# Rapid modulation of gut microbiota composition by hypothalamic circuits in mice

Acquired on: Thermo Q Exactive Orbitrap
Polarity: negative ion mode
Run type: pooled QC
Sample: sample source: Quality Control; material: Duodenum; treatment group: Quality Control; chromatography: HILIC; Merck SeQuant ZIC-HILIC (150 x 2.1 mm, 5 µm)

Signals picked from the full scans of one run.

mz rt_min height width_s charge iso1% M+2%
218.0424 13.88 3.1e4 32 - - -
190.0552 13.88 3.1e4 39 - - -
186.0781 13.88 3.0e4 26 - - -
228.0110 13.88 2.7e4 26 - - -
255.2324 13.88 2.4e4 23 - - -
86.0001 13.93 2.9e5 55 - - -
292.1149 13.93 2.8e5 16 - - -
295.0895 13.93 2.7e5 19 - - -
254.0631 13.93 2.7e5 10 - - -
188.0686 13.93 1.9e5 13 - - -
180.9740 13.93 1.1e5 55 - - -
229.0050 13.93 8.9e4 84 - - -
229.0061 13.93 8.3e4 93 - - -
254.0153 13.93 8.0e4 48 - - -
217.9922 13.93 5.9e4 42 - - -
181.9482 13.93 5.4e4 45 - - -
63.9926 13.93 5.3e4 42 - - -
355.1114 13.93 5.3e4 16 - - -
107.9951 13.93 5.0e4 42 - - -
242.0521 13.93 4.8e4 32 - - -
194.9250 13.93 4.7e4 42 - - -
233.9305 13.93 4.6e4 51 - - -
514.2834 13.93 3.6e4 26 - - -
82.9467 13.93 3.2e4 16 - - -
62.9854 13.93 3.1e4 35 - - -
227.0776 13.93 2.6e4 16 - - -
208.0548 13.93 2.4e4 19 - - -
75.0090 13.98 4.5e5 139 - - -
376.1476 13.98 3.3e5 13 - - -
301.1307 13.98 1.6e5 13 - - -
433.1689 13.98 1.4e5 13 - - -
248.0777 13.98 7.8e4 39 - - -
249.9421 13.98 5.7e4 51 - - -
208.9352 13.98 5.1e4 45 - - -
127.0526 13.98 3.7e4 42 - - -
218.1037 13.98 3.0e4 26 - - -
245.0891 14.04 2.0e5 10 - - -
192.0344 14.04 1.7e5 58 - - -
164.9580 14.04 1.5e5 51 - - -
169.0516 14.04 1.4e5 51 - - -
423.2363 14.04 1.1e5 13 - - -
157.9773 14.04 8.3e4 48 - - -
102.9578 14.04 8.1e4 42 - - -
248.9604 14.04 8.0e4 42 - - -
91.0168 14.04 7.1e4 74 - - -
258.9155 14.04 4.8e4 45 - - -
159.0616 14.04 4.0e4 77 - - -
249.9220 14.04 3.9e4 32 - - -
271.2277 14.04 3.8e4 58 - - -
125.0006 14.04 3.7e4 32 - - -
184.0736 14.04 3.2e4 32 - - -
171.0672 14.04 3.1e4 45 - - -
451.2700 14.04 3.1e4 48 - - -
132.8691 14.09 2.7e5 58 - - -
175.0257 14.09 1.8e5 55 - - -
357.2508 14.09 1.6e5 16 1 24 -
134.8662 14.09 1.5e5 48 - - -
160.8430 14.09 1.4e5 45 - - -
349.1368 14.09 1.4e5 16 - - -
189.8589 14.09 1.0e5 42 - - -
417.1743 14.09 7.7e4 26 - - -
135.9722 14.09 6.2e4 48 - - -
174.0029 14.09 5.5e4 42 - - -
197.9637 14.09 5.1e4 45 - - -
267.9524 14.09 4.1e4 48 - - -
183.0046 14.09 3.5e4 22 - - -
269.0876 14.09 2.9e4 26 - - -
218.0787 14.15 3.9e5 19 - - -
68.9958 14.15 3.5e5 32 - - -
377.1317 14.15 1.5e5 13 - - -
119.9482 14.15 1.1e5 45 - - -
157.0129 14.15 9.4e4 48 - - -
203.9373 14.15 9.2e4 55 - - -
136.8642 14.15 8.0e4 51 - - -
458.2981 14.15 5.3e4 19 - - -
213.1250 14.15 4.7e4 42 - - -
141.0319 14.15 4.5e4 118 - - -
190.0189 14.15 4.4e4 51 - - -
188.9338 14.15 4.4e4 38 - - -
88.0046 14.15 4.2e4 29 - - -
114.0208 14.15 4.0e4 51 - - -
226.9968 14.15 3.9e4 45 - - -
91.0349 14.15 3.4e4 26 - - -
160.0414 14.15 2.9e4 26 - - -
91.0277 14.20 4.1e5 13 - - -
182.9862 14.20 2.6e5 19 - - -
235.9539 14.20 1.4e5 42 - - -
232.9314 14.20 1.2e5 55 - - -
159.9663 14.20 5.3e4 48 - - -
164.9486 14.20 4.7e4 35 - - -
118.0061 14.20 4.2e4 77 - - -
115.0162 14.20 3.7e4 19 - - -
144.9929 14.20 2.9e4 35 - - -
129.9770 14.25 3.3e5 48 - - -
159.0674 14.25 6.6e4 29 - - -
181.0726 14.25 5.3e4 139 - - -
439.2311 14.25 4.9e4 19 - - -
207.9191 14.25 4.7e4 32 - - -
233.9360 14.25 4.2e4 22 - - -
221.9034 14.25 3.8e4 42 - - -
243.1712 14.25 3.2e4 35 - - -
112.9386 14.31 3.0e5 16 - - -
248.9219 14.31 2.0e5 51 - - -
187.8617 14.31 1.4e5 42 - - -
130.0633 14.31 9.4e4 35 - - -
368.1944 14.31 7.0e4 19 - - -
711.2232 14.31 5.5e4 19 - - -
164.8371 14.31 5.0e4 42 - - -
289.0677 14.31 4.7e4 244 - - -
126.0210 14.31 4.5e4 55 - - -
162.9411 14.31 3.9e4 29 - - -
232.9445 14.31 3.1e4 42 - - -
121.0056 14.31 2.9e4 35 - - -
91.0281 14.36 3.5e5 19 - - -
162.8402 14.36 1.5e5 42 - - -
90.9855 14.36 8.2e4 86 - - -
114.9911 14.36 5.6e4 58 - - -
185.0574 14.36 4.0e4 64 - - -
181.9385 14.36 3.5e4 19 - - -
220.9627 14.36 3.3e4 42 - - -
240.9111 14.36 2.7e4 16 - - -
267.1459 14.41 3.9e5 13 - - -
338.1832 14.41 2.4e5 13 - - -
116.9299 14.41 5.3e4 51 - - -
297.2432 14.41 2.9e4 22 - - -
163.0412 14.41 2.6e4 41 - - -
73.9708 14.41 2.6e4 77 - - -
148.0449 14.46 1.4e5 54 - - -
182.9981 14.46 1.1e5 45 - - -
174.0418 14.46 6.9e4 16 - - -
246.9879 14.46 3.9e4 55 - - -
165.0567 14.46 2.2e4 22 - - -
119.0362 14.52 1.1e5 170 - - -
156.0676 14.52 5.7e4 51 - - -
227.1405 14.52 4.2e4 29 - - -
169.0629 14.52 3.5e4 80 - - -
594.1960 14.57 2.7e5 16 - - -
274.0693 14.57 2.3e5 16 - - -
220.0329 14.57 9.6e4 25 - - -
272.0900 14.57 6.5e4 22 - - -
173.0576 14.57 3.3e4 54 - - -
218.0359 14.62 2.3e5 32 - - -
122.9866 14.62 2.0e5 19 - - -
78.9584 14.62 1.0e5 19 - - -
78.9593 14.62 6.4e4 16 - - -
507.1180 14.62 6.0e4 19 - - -
214.0490 14.62 3.3e4 22 - - -
153.0317 14.62 2.6e4 32 - - -
228.0742 14.68 1.2e5 13 - - -
229.0617 14.68 6.9e4 16 - - -
280.0353 14.68 6.5e4 29 - - -
450.2858 14.68 5.0e4 157 - - -
102.0206 14.73 3.5e5 13 - - -
317.0099 14.73 5.2e4 29 - - -
132.0679 14.73 4.7e4 437 - - -
267.1458 14.78 4.5e5 13 - - -
245.0543 14.78 2.9e5 32 - - -
296.0516 14.78 2.1e5 32 - - -
68.9958 14.84 2.9e5 19 - - -
182.9974 14.84 1.1e5 26 - - -
306.0414 14.84 4.6e4 13 - - -
121.0055 14.84 3.9e4 38 - - -
82.9465 14.84 2.7e4 48 - - -
364.0386 14.84 2.4e4 19 - - -
91.0276 14.89 4.2e5 45 - - -
253.1305 14.89 2.9e5 13 - - -
92.0351 14.89 5.5e4 67 - - -
146.9671 14.94 5.8e5 19 - - -
354.1783 14.94 3.0e5 10 - - -
372.2253 14.94 2.2e5 13 - - -
129.9769 14.94 1.7e5 19 - - -
329.2194 14.94 1.2e5 19 - - -
84.0097 14.94 3.6e4 48 - - -
183.0559 14.94 2.9e4 102 - - -
393.2140 15.00 1.1e5 13 - - -
72.9932 15.00 6.0e4 48 - - -
233.9303 15.00 5.1e4 61 - - -
190.0189 15.00 5.0e4 67 - - -
135.0519 15.00 3.8e4 32 - - -
146.9245 15.00 3.6e4 67 - - -
164.9485 15.05 3.7e5 26 - - -
280.0260 15.05 3.4e5 22 - - -
377.9936 15.05 3.1e5 13 - - -
232.9316 15.05 1.6e5 32 - - -
182.9975 15.05 1.2e5 58 - - -
218.9058 15.05 8.7e4 13 - - -
399.9756 15.05 7.8e4 10 - - -
229.9374 15.05 7.2e4 51 - - -
348.0138 15.05 7.1e4 32 - - -
112.0417 15.05 5.0e4 61 - - -
249.9423 15.05 5.0e4 51 - - -
173.0830 15.05 3.8e4 26 - - -
170.0469 15.05 3.6e4 29 - - -
114.0208 15.05 3.6e4 70 - - -
167.0470 15.05 2.9e4 29 - - -
216.9099 15.10 7.5e5 13 - - -
98.9568 15.10 4.7e5 16 - - -
132.8691 15.10 3.6e5 73 - - -
174.9383 15.10 3.0e5 13 - - -
237.8883 15.10 2.2e5 13 - - -
134.8663 15.10 2.1e5 73 - - -
314.8768 15.10 2.0e5 13 - - -
136.8642 15.10 1.0e5 80 - - -
232.8834 15.10 8.9e4 13 - - -
159.9663 15.10 8.7e4 19 - - -
88.9886 15.10 7.2e4 64 - - -
246.9877 15.10 5.4e4 32 - - -
180.9224 15.10 4.3e4 13 - - -
217.1198 15.10 3.5e4 26 - - -
152.9970 15.10 3.0e4 42 - - -
159.0617 15.10 2.4e4 29 - - -
181.9386 15.16 2.3e5 26 - - -
292.1663 15.16 1.8e5 13 - - -
187.9426 15.16 1.5e5 38 - - -
124.9852 15.16 8.0e4 19 - - -
233.9358 15.16 4.7e4 19 - - -
220.9628 15.16 3.2e4 42 - - -
134.0009 15.16 3.0e4 73 - - -
255.0293 15.21 9.3e4 29 - - -
96.0100 15.21 6.5e4 151 - - -
186.9303 15.21 5.5e4 42 - - -
103.0048 15.21 5.1e4 170 - - -
267.9525 15.21 5.0e4 42 - - -
403.3067 15.21 4.9e4 93 - - -
173.0576 15.21 4.7e4 77 - - -
191.0204 15.21 4.0e4 32 - - -
355.2348 15.21 3.2e4 22 - - -
82.9546 15.21 3.2e4 19 - - -
390.8707 15.21 2.8e4 26 - - -
158.0470 15.21 2.6e4 22 - - -
248.9219 15.26 2.9e5 48 - - -
91.0288 15.26 1.9e5 16 - - -
175.0258 15.26 1.8e5 54 - - -
286.1882 15.26 1.8e5 35 - - -
154.9199 15.26 8.6e4 19 - - -
197.9125 15.26 2.3e4 26 - - -
324.1680 15.32 1.1e5 13 - - -
159.9731 15.32 4.7e4 51 - - -
395.2058 15.32 3.8e4 22 - - -
69.0094 15.32 3.6e4 57 - - -
380.1215 15.37 2.1e5 13 - - -
317.1256 15.37 1.6e5 13 - - -
114.9911 15.37 4.5e4 141 - - -
221.9030 15.37 4.2e4 29 - - -
182.9235 15.37 2.7e4 29 - - -
484.1978 15.42 5.1e4 13 - - -
213.1250 15.42 2.7e4 29 - - -
169.0516 15.48 1.3e5 96 - - -
115.0414 15.48 6.7e4 292 - - -
392.2155 15.48 4.1e4 32 - - -
217.9923 15.48 3.9e4 38 - - -
414.2472 15.48 3.5e4 13 - - -
295.2278 15.48 3.3e4 35 - - -
143.0725 15.48 2.9e4 32 - - -
258.1819 15.53 6.7e5 16 1 11 -
90.9809 15.53 3.9e5 32 - - -
315.2038 15.53 2.2e5 13 - - -
182.9829 15.53 1.4e5 45 - - -
354.1785 15.53 1.1e5 19 - - -
345.2143 15.53 1.0e5 13 - - -
359.2299 15.53 9.6e4 22 - - -
180.9008 15.53 5.6e4 38 - - -
135.9722 15.53 5.5e4 86 - - -
82.9466 15.53 3.0e4 22 - - -
148.0449 15.64 1.5e5 25 - - -
121.9453 15.64 6.5e4 45 - - -
63.9925 15.64 6.3e4 19 - - -
144.9930 15.64 4.3e4 54 - - -
229.1560 15.64 4.0e4 32 - - -
197.8906 15.64 2.5e4 26 - - -
160.8431 15.69 6.6e5 29 - - -
162.8402 15.69 6.2e5 26 - - -
187.8618 15.69 5.7e5 32 - - -
164.8372 15.69 2.3e5 26 - - -
214.8806 15.69 1.7e5 51 - - -
444.1848 15.69 7.2e4 22 - - -
191.8561 15.69 6.3e4 48 - - -
159.8798 15.69 5.8e4 26 - - -
216.8774 15.69 5.2e4 45 - - -
158.8479 15.69 3.8e4 19 - - -
185.8666 15.69 3.7e4 45 - - -
181.9480 15.69 3.1e4 42 - - -
147.9641 15.69 2.7e4 32 - - -
91.0275 15.74 4.0e5 48 - - -
189.8589 15.74 3.3e5 51 - - -
381.1895 15.74 1.3e5 19 - - -
160.9772 15.74 6.8e4 38 - - -
254.0154 15.74 6.4e4 64 - - -
164.9581 15.74 6.1e4 54 - - -
372.2259 15.74 5.0e4 22 - - -
148.9713 15.74 4.7e4 29 - - -
248.9604 15.74 4.7e4 45 - - -
167.0473 15.74 2.2e4 32 - - -
253.1308 15.79 8.1e5 13 - - -
158.9797 15.79 5.1e5 45 - - -
316.1267 15.79 2.7e5 13 - - -
203.9373 15.79 8.9e4 234 - - -
228.9828 15.79 8.6e4 83 - - -
130.9586 15.79 6.9e4 51 - - -
226.9667 15.79 6.2e4 38 - - -
207.9192 15.79 6.2e4 45 - - -
175.9698 15.79 5.8e4 38 - - -
258.9157 15.79 5.7e4 51 - - -
162.9411 15.79 5.4e4 45 - - -
226.9969 15.79 4.3e4 45 - - -
144.0466 15.79 4.0e4 29 - - -
310.9320 15.79 3.4e4 19 - - -
170.8719 15.79 3.0e4 32 - - -
129.9770 15.85 3.6e5 51 - - -
345.2150 15.85 2.0e5 19 - - -
235.9539 15.85 1.6e5 42 - - -
157.0129 15.85 1.3e5 38 - - -
180.9740 15.85 1.2e5 48 - - -
182.9812 15.85 1.0e5 70 - - -
197.9639 15.85 5.5e4 26 - - -
118.9054 15.85 5.1e4 54 - - -
130.9849 15.85 4.9e4 48 - - -
139.0049 15.85 4.5e4 105 - - -
115.0161 15.85 4.2e4 64 - - -
194.9251 15.85 4.2e4 29 - - -
177.0417 15.85 3.7e4 29 - - -
243.9564 15.85 3.0e4 26 - - -
148.9509 15.85 3.0e4 32 - - -
119.9483 15.90 1.6e5 48 - - -
148.0450 15.90 1.3e5 55 - - -
246.9879 15.90 6.4e4 67 - - -
208.9352 15.90 4.5e4 48 - - -
88.0046 15.90 4.0e4 64 - - -
224.0417 15.90 3.3e4 29 - - -
183.0567 15.90 2.3e4 32 - - -
539.2832 15.95 1.5e5 19 - - -
159.9805 15.95 9.4e4 38 - - -
416.2517 15.95 9.2e4 13 - - -
479.2478 15.95 3.9e4 22 - - -
258.1822 16.01 4.7e5 13 - - -
257.0715 16.06 4.7e5 13 - - -
229.0045 16.06 9.5e4 90 - - -
322.1525 16.06 5.2e4 13 - - -
143.0362 16.06 4.6e4 74 - - -
116.9085 16.06 3.8e4 42 - - -
318.1431 16.11 6.5e5 13 - - -
222.0501 16.11 4.0e5 22 1 10 -
331.1138 16.11 3.1e5 13 - - -
190.0398 16.11 2.6e5 16 - - -
155.0605 16.11 2.2e5 16 - - -
340.1252 16.11 1.6e5 13 - - -
212.0217 16.11 1.4e5 19 - - -
137.0368 16.11 9.2e4 26 - - -
327.1543 16.11 8.0e4 13 - - -
253.9873 16.11 6.8e4 19 - - -
274.0117 16.11 5.9e4 13 - - -
162.0777 16.11 4.6e4 13 - - -
90.9119 16.11 3.5e4 13 - - -
136.0529 16.11 3.4e4 22 - - -
274.0222 16.11 2.8e4 19 - - -
226.0698 16.17 6.5e5 16 - - -
239.0402 16.17 3.3e5 19 - - -
91.0269 16.17 2.9e5 26 - - -
182.9862 16.17 2.8e5 57 - - -
162.0712 16.17 2.0e5 13 - - -
231.0612 16.17 1.2e5 16 - - -
199.0510 16.17 5.6e4 16 - - -
218.0556 16.17 3.9e4 13 - - -
108.0136 16.17 3.3e4 26 - - -
165.0569 16.17 3.0e4 42 - - -
248.0512 16.22 7.6e4 19 - - -
221.0325 16.22 4.2e4 16 - - -
135.0520 16.22 3.7e4 51 - - -
146.9246 16.27 3.8e4 26 - - -
91.0974 16.27 3.7e4 74 - - -
82.9468 16.27 3.3e4 26 - - -
251.1152 16.38 5.0e4 13 - - -
114.0210 16.38 3.2e4 23 - - -
134.0011 16.38 3.1e4 26 - - -
90.9818 16.44 3.9e5 23 - - -
91.0283 16.44 2.9e5 26 - - -
345.2149 16.44 1.6e5 16 - - -
184.9937 16.44 9.4e4 83 - - -
117.0571 16.44 6.1e4 206 - - -
163.0414 16.44 2.8e4 35 - - -
219.1105 16.49 7.8e5 13 - - -
131.0839 16.49 5.1e5 13 - - -
183.1136 16.49 4.4e5 13 - - -
241.0922 16.49 3.7e5 16 - - -
533.1048 16.49 3.3e5 16 1 18 -
102.0207 16.49 3.2e5 16 - - -
236.1004 16.49 2.4e5 16 - - -
166.9948 16.49 1.6e5 196 - - -
182.9829 16.49 1.4e5 67 - - -
182.9980 16.49 1.2e5 141 - - -
410.2117 16.49 1.0e5 19 - - -
229.0061 16.49 8.2e4 90 - - -
383.1927 16.49 6.4e4 13 - - -
142.9830 16.49 5.6e4 80 - - -
309.0796 16.49 5.3e4 16 - - -
126.0210 16.49 4.5e4 106 - - -
181.0728 16.49 3.7e4 67 - - -
84.0097 16.49 3.7e4 39 - - -
229.1561 16.49 3.5e4 29 - - -
68.9958 16.54 3.5e5 19 - - -
